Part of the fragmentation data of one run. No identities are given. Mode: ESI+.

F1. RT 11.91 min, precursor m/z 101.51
1) 78.9315 : 43
2) 79.0185 : 303
3) 83.0496 : 56
4) 88.0240 : 43
5) 89.0028 : 92
6) 90.0013 : 999
7) 99.0066 : 444

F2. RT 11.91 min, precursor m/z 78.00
1) 75.4968 : 999
2) 77.9994 : 672

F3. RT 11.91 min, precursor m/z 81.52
1) 79.0186 : 999
2) 79.0549 : 112

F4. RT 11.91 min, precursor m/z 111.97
1) 79.9972 : 50
2) 88.0048 : 62
3) 88.9531 : 45
4) 89.0026 : 999
5) 98.0078 : 418
6) 111.9688 : 53

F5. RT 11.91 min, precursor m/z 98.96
1) 77.9995 : 209
2) 87.0047 : 999
3) 88.0049 : 383
4) 90.9484 : 95
5) 96.0100 : 82
6) 97.0103 : 205

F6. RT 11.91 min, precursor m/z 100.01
1) 83.0862 : 127
2) 88.0049 : 999
3) 89.0026 : 799
4) 97.0101 : 401
5) 98.0079 : 369

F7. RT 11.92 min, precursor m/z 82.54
1) 77.0298 : 70
2) 77.9995 : 51
3) 80.0351 : 999
4) 80.9316 : 48

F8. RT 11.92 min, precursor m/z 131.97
1) 88.0048 : 80
2) 90.9039 : 999
3) 108.9143 : 59
4) 113.9641 : 144
5) 121.9664 : 49

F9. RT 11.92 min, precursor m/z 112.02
1) 79.9973 : 40
2) 88.0049 : 57
3) 88.9530 : 56
4) 89.0026 : 999
5) 98.0078 : 413

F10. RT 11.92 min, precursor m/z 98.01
1) 77.9994 : 255
2) 87.0047 : 999
3) 90.9485 : 89
4) 96.0101 : 90

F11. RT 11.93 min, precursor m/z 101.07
1) 79.9976 : 47
2) 83.0498 : 175
3) 89.0026 : 999
4) 90.0013 : 434
5) 98.0078 : 497
6) 99.0066 : 192
7) 101.0715 : 229

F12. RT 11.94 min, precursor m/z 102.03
1) 79.0186 : 999
2) 88.0238 : 287
3) 90.0013 : 365
4) 91.0014 : 155
5) 99.0065 : 101
6) 100.0063 : 51

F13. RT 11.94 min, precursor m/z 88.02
1) 77.0019 : 292
2) 85.0075 : 91
3) 86.0071 : 999

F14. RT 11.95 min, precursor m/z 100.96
1) 79.9974 : 87
2) 83.0499 : 124
3) 89.0026 : 999
4) 90.0012 : 97
5) 98.0078 : 407

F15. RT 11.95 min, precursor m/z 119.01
1) 76.0025 : 104
2) 76.9339 : 132
3) 77.9339 : 187
4) 84.9606 : 160
5) 85.0075 : 999
6) 85.9461 : 59
7) 91.0549 : 758
8) 94.0129 : 154
9) 95.9445 : 58
10) 113.9644 : 141

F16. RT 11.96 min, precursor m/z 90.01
1) 77.9994 : 519
2) 87.0046 : 999
3) 88.0047 : 352

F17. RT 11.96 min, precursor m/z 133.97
1) 84.9604 : 999
2) 90.9483 : 71
3) 92.9006 : 455
4) 92.9501 : 118
5) 102.9707 : 81
6) 113.9641 : 576
7) 115.9645 : 172
8) 116.9727 : 45
9) 123.9647 : 100
10) 131.9744 : 101

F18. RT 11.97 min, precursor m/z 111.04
1) 78.9996 : 49
2) 87.0048 : 49
3) 88.0049 : 999
4) 97.0101 : 384

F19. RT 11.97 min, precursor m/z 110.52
1) 77.9995 : 196
2) 87.0047 : 999
3) 88.0049 : 369
4) 96.0099 : 69
5) 97.0101 : 137

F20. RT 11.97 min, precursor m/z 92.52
1) 80.9961 : 43
2) 88.9393 : 56
3) 89.0025 : 90
4) 90.0014 : 999

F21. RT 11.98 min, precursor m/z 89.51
1) 77.9995 : 237
2) 87.0047 : 999

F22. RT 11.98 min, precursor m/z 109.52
1) 77.9994 : 172
2) 85.0075 : 60
3) 86.0071 : 56
4) 87.0047 : 999
5) 96.0099 : 74

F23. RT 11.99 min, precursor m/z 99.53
1) 78.9995 : 91
2) 81.0706 : 52
3) 87.0047 : 53
4) 88.0049 : 999
5) 97.0101 : 407

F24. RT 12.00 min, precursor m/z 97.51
1) 77.0019 : 236
2) 86.0071 : 999
3) 88.9531 : 80
4) 90.9483 : 84

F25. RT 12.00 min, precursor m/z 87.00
1) 76.0022 : 97
2) 77.9995 : 705
3) 85.0076 : 999

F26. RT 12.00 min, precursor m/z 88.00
1) 77.0020 : 285
2) 85.0075 : 94
3) 86.0071 : 999

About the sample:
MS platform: Q Exactive
Sample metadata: dose: 1 uM; method: Q Exactive; run type: standard; material: mixture of 137 standard compounds
Title: 137 Standarts QE No Background
Keywords: Calibration Curve, 137 Standards
